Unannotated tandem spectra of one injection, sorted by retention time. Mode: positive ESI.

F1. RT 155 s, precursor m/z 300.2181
Tall (> 33 %)	300.2212	188.0949	128.0719
Medium (8–33 %)	282.2151	281.0796	275.2595	266.1842	261.0206	258.0892	246.1138	231.9792	221.0527	169.9527	142.0935	129.0750
Short (≤ 8 %)	255.2184	254.2153	210.0556	158.9946

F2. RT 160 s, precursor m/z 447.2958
Tall (> 33 %)	447.2947
Medium (8–33 %)	445.2781	434.2108	426.7405	415.9617	415.3191	406.9022	405.0319	383.1377	379.0326	370.9196	339.8142	313.9953	300.9586	267.0912	249.9727	210.1230	150.9168	101.0038
Short (≤ 8 %)	445.2388	422.9640	421.0448	418.4487	360.8616	358.0080	242.1209	215.0635	123.0875

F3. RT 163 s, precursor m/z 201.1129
Tall (> 33 %)	127.0396
Medium (8–33 %)	183.1028	128.0434	99.0439
Short (≤ 8 %)	192.0739	183.0753	178.0198	169.9444	143.9658

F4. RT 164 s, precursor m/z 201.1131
Tall (> 33 %)	127.0410
Medium (8–33 %)	183.1011	128.0416	100.0483	99.0471
Short (≤ 8 %)	201.1122	184.1081	177.9574	158.9574	158.0874	146.0585	145.0475	143.9917	135.9481

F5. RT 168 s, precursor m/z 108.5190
Tall (> 33 %)	98.5138
Medium (8–33 %)	105.0152	96.0108	87.0044

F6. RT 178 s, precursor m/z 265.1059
Tall (> 33 %)	265.1083
Medium (8–33 %)	263.1652	242.9382	241.1251	237.1003	226.9727	207.1343	195.0131
Short (≤ 8 %)	263.0877	260.9854	255.0333	223.0133	213.9433	211.0088	206.9843	136.9341	113.9648

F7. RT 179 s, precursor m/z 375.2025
Tall (> 33 %)	113.0603
Medium (8–33 %)	364.1036	356.2582	348.9884	317.1384	294.0231	233.2259	218.9557	173.1301	155.1403	114.0622	113.0338
Short (≤ 8 %)	373.2117	355.2665	353.0514	346.2359	340.1930	326.9613	310.1467	301.2209	295.0930	294.9591	282.9849	247.1687	235.0417	200.9409	175.1140	164.9269

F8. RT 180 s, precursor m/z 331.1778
Tall (> 33 %)	113.0599
Medium (8–33 %)	326.9375	321.0675	283.1293	273.1062	247.2533	149.0595
Short (≤ 8 %)	329.1928	327.0294	314.1901	306.9647	303.8491	301.2074	290.8880	290.0963	260.1244	251.0812	249.2279	238.8563	234.9718	194.1168	179.0013	160.9620	123.0109	83.0853

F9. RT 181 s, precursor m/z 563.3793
Tall (> 33 %)	563.3751
Short (≤ 8 %)	561.6111	560.6430	559.1652	551.2913	539.0007	505.0583	501.2396	494.4397	448.1800	437.1716	431.0037	426.8995	389.0752	383.8909	383.2711	363.0269	349.8560	337.3946	284.9229	284.0010	240.0125	233.0321	217.9356	216.8657	140.9985	136.9121	116.9962

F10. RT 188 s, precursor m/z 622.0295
Tall (> 33 %)	622.0305
Medium (8–33 %)	393.9745
Short (≤ 8 %)	600.0208	577.0654	561.4872	558.0165	549.9550	539.9993	477.9724	465.9420	457.9117	439.1597	436.1792	432.3674	401.4041	395.9720	377.9066	374.0387	365.1290	343.0886	334.9446	285.9856	279.2581	268.9279	247.9335	245.9335	232.9394	207.9856

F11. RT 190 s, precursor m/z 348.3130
Tall (> 33 %)	348.3142
Medium (8–33 %)	300.2948	257.2721	256.2696	250.9963	166.1133	157.1617	147.0325	111.0796
Short (≤ 8 %)	332.1743	329.0088	327.9409	324.9814	302.3009	301.0949	276.1166	272.9354	256.9757	237.0300	212.0118	183.0174	167.0640	167.0252	165.0050	158.9371	151.0928	118.0862	117.9587

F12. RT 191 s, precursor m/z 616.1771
Tall (> 33 %)	616.1774	557.1644
Medium (8–33 %)	614.1811	558.1653	499.1562	498.1500	497.1442
Short (≤ 8 %)	613.5731	559.1668	559.0431	558.0791	557.9567	556.1780	555.5179	555.1381	543.1492	500.1642	497.1073	496.1730	486.2540	485.8212	484.1238	482.1155	446.9765	437.1993	269.9471	147.8767	143.1541

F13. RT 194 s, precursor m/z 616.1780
Tall (> 33 %)	616.1791
Medium (8–33 %)	614.1829	558.1685	557.1640	498.1492
Short (≤ 8 %)	559.1730	557.1028	555.1704	500.1513	499.1519	497.8711	497.1497	496.1557	484.1381	483.1315

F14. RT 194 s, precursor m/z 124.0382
Tall (> 33 %)	124.0407
Medium (8–33 %)	102.9632	80.0482
Short (≤ 8 %)	122.0167	108.9485

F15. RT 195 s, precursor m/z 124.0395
Tall (> 33 %)	124.0412
Medium (8–33 %)	116.9762	113.9672
Short (≤ 8 %)	80.0513

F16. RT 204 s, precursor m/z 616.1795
Tall (> 33 %)	616.1740	614.1688	557.1636
Medium (8–33 %)	573.1528	572.1431	558.1675	555.1581	527.1488	526.1595	500.1299	499.1367	498.1526	485.1461	483.1240	482.1147	424.4260
Short (≤ 8 %)	559.1732	554.8922	544.0040	543.5075	528.1656	506.9778	501.2586	495.1795	484.1045	437.1946	398.7512	258.0450

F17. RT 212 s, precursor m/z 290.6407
Tall (> 33 %)	287.8918	269.9213	269.0213	267.0833	240.1009	216.9775	198.9719	184.0745	180.9602	160.0102	127.9602	119.9285
Medium (8–33 %)	259.0563	249.7418	249.1109	247.0642	217.0856	190.9593	189.0828	184.9498	157.1013	140.9592	137.9428	130.9969	124.9883	123.0779	86.0980	84.9596

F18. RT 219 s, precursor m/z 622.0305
Tall (> 33 %)	622.0239
Medium (8–33 %)	588.5348	582.8497	555.0049	541.0515	540.0151	531.2990	483.5582	478.0454	463.1345	393.9651	373.9825	361.2767	353.8122	338.4166	315.2218	314.8699	292.9821	292.7359	290.9309	280.2632	267.9256	236.9747	218.8126	185.1324	105.0666	95.0819
Short (≤ 8 %)	290.0116

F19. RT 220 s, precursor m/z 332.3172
Tall (> 33 %)	332.3206
Medium (8–33 %)	149.0594	122.0795
Short (≤ 8 %)	330.3002	330.1226	328.8726	319.2021	310.8592	307.2134	290.8239	285.3037	285.0123	273.0327	271.2615	249.0029	232.9682	228.2131	225.0471	211.0275	185.9498	165.9620	159.0240	123.0852	118.0805	107.0852	107.0625	99.9908	99.1205

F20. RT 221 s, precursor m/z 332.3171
Tall (> 33 %)	332.3201
Medium (8–33 %)	122.0822
Short (≤ 8 %)	330.2649	317.9754	309.9004	303.9406	292.9065	290.9562	290.8317	289.0271	284.2935	269.8202	266.9215	265.0164	264.9682	262.9259	256.9240	248.9588	217.8284	216.7883	176.9551	176.9132	149.0598	135.9882	104.0703	86.0566

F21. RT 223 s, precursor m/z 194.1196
Tall (> 33 %)	194.1162
Medium (8–33 %)	178.9807	166.0039	153.9406	136.0428	135.0471	133.0691	98.9838	89.0422
Short (≤ 8 %)	143.0136	135.0245	95.0883

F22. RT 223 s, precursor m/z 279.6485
Tall (> 33 %)	240.0990	184.0749
Medium (8–33 %)	271.1425	241.1054	240.2645	240.0636	237.1428	225.1173	220.9434	219.9913	216.9751	216.7675	206.0862	203.9755	193.1231	188.9293	172.9530	167.0451	163.1511	139.0257	125.0005	118.9196	112.9861	104.1061	97.0255	86.0994	81.0734

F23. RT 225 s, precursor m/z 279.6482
Tall (> 33 %)	240.1010	184.0759	125.0008
Medium (8–33 %)	271.1496	270.9332	263.1669	260.0458	243.0941	241.1089	239.0768	224.1061	221.1527	217.9935	216.9838	183.8823	181.0217	180.9584	167.0391	166.0624	159.0411	156.9948	149.0147	142.0207	118.9227	115.9815	110.9754	104.1049

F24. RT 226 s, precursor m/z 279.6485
Tall (> 33 %)	240.0996	228.9757	184.0762	96.0920
Medium (8–33 %)	278.1281	275.9971	246.9973	233.0402	219.0980	216.9751	190.9646	189.9706	183.9136	172.9514	167.0166	157.0098	154.9076	150.0399	149.0118	139.0328	131.0873	131.0037	121.1020	118.9212	112.9940	104.1050

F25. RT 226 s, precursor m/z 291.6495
Tall (> 33 %)	240.1013	184.0759	125.0035	104.1085	86.0967
Medium (8–33 %)	288.8169	284.9346	283.0938	269.7825	262.1179	255.0998	250.9991	249.0508	246.9806	245.9650	241.1060	228.9473	223.0603	217.9793	215.0839	197.0506	193.0653	184.0394	181.0277	179.1070	136.9350	123.0127	120.0915

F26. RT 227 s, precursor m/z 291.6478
Tall (> 33 %)	271.1199	240.1077	184.0760	181.0182
Medium (8–33 %)	282.1248	280.9872	276.2517	268.1510	266.0192	264.1405	263.0012	260.8669	252.1503	247.9966	224.1043	215.1825	211.0937	210.9703	205.0404	192.0614	190.9707	181.0571	176.9392	166.0613	165.0103	131.0174	124.9991	79.0543

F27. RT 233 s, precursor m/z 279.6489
Tall (> 33 %)	198.9739	184.0724
Medium (8–33 %)	271.1404	263.2452	258.0361	246.9908	243.1319	240.1032	228.9815	216.9782	210.9701	186.0564	185.0785	180.9568	172.9529	167.0441	163.0069	162.9441	154.9418	149.0116	136.9349	131.0051	125.0024	118.9237	112.9925	104.1054	95.0846	86.0983

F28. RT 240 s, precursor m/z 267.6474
Tall (> 33 %)	240.0993	184.0722	86.0950
Medium (8–33 %)	262.1348	252.0378	251.2009	243.9714	241.1080	240.2520	232.0502	227.9813	221.1487	212.1466	198.9714	184.9494	184.0459	182.1009	181.0275	174.9553	158.0307	152.9541	148.0407	143.0132	137.1330	136.9323	125.0011	87.0407

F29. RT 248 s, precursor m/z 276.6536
Tall (> 33 %)	269.0056	268.1578	266.0200	256.0042	238.8736	217.1686	184.0733
Medium (8–33 %)	269.8968	267.8498	252.9458	251.0791	246.9875	230.9322	222.9487	217.9994	216.9931	214.9409	206.9844	191.0834	185.0777	169.0319	167.0326	166.0582	158.0373	136.9285	124.9998	104.1135	85.1025

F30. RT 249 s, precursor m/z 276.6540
Tall (> 33 %)	254.9921	244.0323	240.0941	239.2220	228.9795	216.9714	203.9368	184.0737	180.9593	175.9397	167.0438	150.0379	139.0311	137.1322	136.9240	104.1059
Medium (8–33 %)	258.0211	224.0064	220.9690	198.9678	172.9536	154.9387	89.0595

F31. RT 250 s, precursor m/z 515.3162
Tall (> 33 %)	515.3154	459.2506	104.1080
Medium (8–33 %)	485.7825	478.3283	460.2515	313.2735	146.9842
Short (≤ 8 %)	486.2800	467.2145	449.2077	366.6626	364.0256	359.1847	331.2159	314.2744	296.9516	278.9387	273.0051	216.9821	212.0516	198.9723	184.0736	180.9587	162.9472	125.0032	105.1104	86.0981

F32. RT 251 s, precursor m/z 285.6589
Tall (> 33 %)	277.1570	184.0761	160.9283	136.9297	112.9931
Medium (8–33 %)	277.9159	276.8455	276.0524	273.0077	262.9836	260.9550	254.9952	248.0108	228.9763	216.9776	173.0964	139.0339	105.1170	88.0770

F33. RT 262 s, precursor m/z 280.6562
Tall (> 33 %)	272.1609	198.9686	184.0752	172.9540	167.0462	162.9482	149.0119	131.0018	112.9914	104.1031
Medium (8–33 %)	274.1486	272.1356	258.0256	251.9514	249.9237	240.9804	191.0497	178.0522	171.0442	169.0439	159.0323	151.9219	127.0752	123.1215	118.9211	95.0833	81.0693

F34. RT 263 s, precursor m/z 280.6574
Tall (> 33 %)	184.0728	125.0000
Medium (8–33 %)	279.1147	258.0776	258.0363	251.1226	244.0309	240.1002	233.9366	210.9224	200.9324	193.9160	184.0475	178.0612	169.0457	163.9460	162.9471	150.0288	140.0271	139.0291	136.9338	127.0924	112.9898	105.1154	105.0437	104.1076	101.9260	86.0988

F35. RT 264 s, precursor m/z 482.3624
Tall (> 33 %)	482.3567	480.3475	184.0740	104.1095
Medium (8–33 %)	480.3022	476.7815	455.0362	449.0878	439.0611	422.7869	421.4211	399.8648	386.4662	297.2794	281.0697	269.0840	240.1023	153.0243	125.0023	86.1026
Short (≤ 8 %)	448.0982	424.9137	350.7971	349.8142	258.0678	241.2151	240.2431	226.0839

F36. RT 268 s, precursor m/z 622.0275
Tall (> 33 %)	622.0250
Medium (8–33 %)	619.3709	595.3635	475.9970	466.8528	393.9745	369.9836	269.9420	267.9464	243.9444	232.9813	188.9533	170.9735
Short (≤ 8 %)	572.0104	560.8232	516.3294	496.9265	484.8525	455.9801	359.7852	311.9582	311.0025	300.2956	289.9983	263.0142	234.9996	234.0060	196.9512

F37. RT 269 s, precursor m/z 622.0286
Tall (> 33 %)	622.0269
Medium (8–33 %)	619.3504	540.0091	455.9814	395.9621	331.9639	269.9364	245.9299
Short (≤ 8 %)	580.8755	563.5105	490.8601	476.9990	475.9904	439.1567	434.7322	396.9534	393.9752	374.8241	360.8995	357.7959	355.3918	314.2934	313.9151	294.8831	290.9236	285.9400	178.9820	115.0383

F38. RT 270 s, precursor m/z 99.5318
Tall (> 33 %)	97.0126	87.0036
Medium (8–33 %)	98.0040	96.0126	88.0225	88.0064	86.0047	79.0236

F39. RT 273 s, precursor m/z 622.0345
Tall (> 33 %)	622.0310
Medium (8–33 %)	619.3666	617.9038	599.6735	573.3926	552.8146	550.8064	546.0881	527.9852	517.5251	487.0349	476.0054	396.7742	393.9667	349.9663	324.8589	319.7958	311.9357	268.9240	268.0638	264.7360	230.9653	192.0675	191.9646	184.0800	164.9598	164.9331	155.0014

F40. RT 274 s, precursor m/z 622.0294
Tall (> 33 %)	622.0275
Medium (8–33 %)	620.3879	619.3723	565.7909	562.7587	551.3642	547.6490	540.0057	534.3299	521.8176	504.3245	484.9503	483.2794	448.3689	399.0323	376.6844	360.0039	353.9491	311.7650	309.9545	299.3600	276.8863	270.8752	267.9492	249.0659	135.0114
Short (≤ 8 %)	435.9466	226.9091

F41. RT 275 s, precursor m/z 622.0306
Tall (> 33 %)	622.0345
Medium (8–33 %)	620.3992	620.0953	619.3757	540.0147	371.9586	287.9500	285.0274	171.0645
Short (≤ 8 %)	601.0441	599.8871	566.7261	545.9078	523.8824	517.1942	484.5771	479.9941	477.9723	460.8425	457.9666	457.2768	385.0170	358.3966	333.9016	325.0012	274.9313	254.9186	222.8804

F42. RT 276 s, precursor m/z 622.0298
Tall (> 33 %)	622.0280
Medium (8–33 %)	620.3787	580.2279	393.9715	204.9788
Short (≤ 8 %)	604.0029	602.1042	572.8962	503.0370	477.9796	451.5254	438.1588	434.8123	426.8091	426.0534	416.0049	413.9746	381.0229	375.7804	368.8213	323.8954	301.9692	299.7806	282.9505	269.0012	262.8995	250.9142	139.9982

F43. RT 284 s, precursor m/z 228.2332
Tall (> 33 %)	228.2319
Medium (8–33 %)	195.0964	188.0176	186.9546	163.9665	144.9919	135.9467	130.1200	128.9533	115.9571	114.9747	97.9906	90.9821
Short (≤ 8 %)	224.9778	206.0318	186.1809	185.8743	163.0084	111.1122

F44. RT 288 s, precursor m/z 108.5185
Tall (> 33 %)	106.0133	104.0362	96.0097	87.0046

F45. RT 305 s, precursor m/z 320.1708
Tall (> 33 %)	299.6740	291.1703	291.1550	184.0722
Medium (8–33 %)	301.1663	300.1758	296.0456	292.6870	280.9090	274.0358	270.8727	259.0184	258.0178	251.9384	240.1023	239.9676	228.9714	216.9760	210.9712	209.9283	181.0229	180.9601	163.1411	158.0383	136.9311	124.9946	112.9882	95.0824

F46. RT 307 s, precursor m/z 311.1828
Tall (> 33 %)	309.1665	308.1608	305.7735	299.6801	299.1610	298.1670	291.1681	274.0089	256.0044	254.0069	240.0988	199.9391	125.0001	109.1037	97.0988	95.0872
Medium (8–33 %)	307.1701	300.1760	292.1719	290.1494	284.0161	276.0342	267.2659	214.9402	174.0293	140.0314	105.1124	83.0881

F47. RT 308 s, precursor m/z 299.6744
Tall (> 33 %)	299.6768	184.0761
Medium (8–33 %)	296.1662	293.8351	291.1631	291.1382	283.1777	282.1689	281.7631	281.2847	273.0111	264.0561	253.9606	248.9746	243.8827	240.0991	180.9584	167.0546	166.0703	162.9467	154.9448	148.1437	139.1759	137.9729	133.1061	130.8878	115.9678	104.1093

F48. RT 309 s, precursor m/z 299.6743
Tall (> 33 %)	291.1631	290.8363	184.0746	181.0293	124.9973
Medium (8–33 %)	293.9453	290.7564	290.0565	274.9089	260.8791	254.9125	242.1593	238.8780	234.9000	225.8877	219.9114	215.0257	190.9663	180.9639	168.0522	163.0151	154.9467	138.1311	136.9224	133.0993	128.9595	117.0970	83.0872

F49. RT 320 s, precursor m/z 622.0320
Tall (> 33 %)	622.0279
Medium (8–33 %)	620.3828	591.1259	570.1835	540.0060	512.7596	375.9603	342.8441	188.9897	151.1322
Short (≤ 8 %)	596.6874	559.3677	553.7556	547.7556	510.4866	483.7811	467.0308	463.2704	351.9680	349.3067	336.9489	308.8239	292.7758	243.9400	229.0805	208.9223	185.9435	184.0833

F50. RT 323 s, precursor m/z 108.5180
Tall (> 33 %)	107.0174	103.0193	98.0151	98.0015	96.0109	95.0118	87.0049	85.0098

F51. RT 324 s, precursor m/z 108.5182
Tall (> 33 %)	99.0070	98.0146	97.0150	96.0152	88.0057	86.9956

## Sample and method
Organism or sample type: Mus musculus
Mass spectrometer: maXis
Material: serum
Treatment: saline, Streptococcus
Project: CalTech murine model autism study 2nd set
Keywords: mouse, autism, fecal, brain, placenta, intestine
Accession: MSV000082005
